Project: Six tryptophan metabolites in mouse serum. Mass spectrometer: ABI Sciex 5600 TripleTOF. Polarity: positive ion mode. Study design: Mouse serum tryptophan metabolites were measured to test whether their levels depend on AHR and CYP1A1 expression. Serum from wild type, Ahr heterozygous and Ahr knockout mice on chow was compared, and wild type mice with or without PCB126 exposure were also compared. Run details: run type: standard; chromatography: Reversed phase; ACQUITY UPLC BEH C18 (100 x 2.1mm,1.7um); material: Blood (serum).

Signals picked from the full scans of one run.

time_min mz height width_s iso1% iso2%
19.04 798.086 1.3e3 16 - -
19.08 784.112 3.6e3 16 53 -
19.08 821.617 3.2e3 16 - -
19.08 801.641 2.0e3 23 - -
19.08 796.751 2.0e3 18 - -
19.08 825.603 1.9e3 13 - -
19.08 787.745 1.7e3 31 - -
19.08 813.678 1.3e3 23 - -
19.12 908.500 3.6e3 21 72 -
19.12 833.590 3.4e3 34 - -
19.12 413.275 3.1e3 16 - -
19.12 809.074 2.3e3 13 - -
19.12 420.260 1.6e3 13 - -
19.12 871.551 1.2e3 26 - -
19.17 821.592 3.3e3 16 - -
19.17 796.072 2.1e3 26 - -
19.17 420.764 1.5e3 47 62 -
19.17 755.576 1.4e3 26 - -
19.68 494.811 1.1e3 23 - -
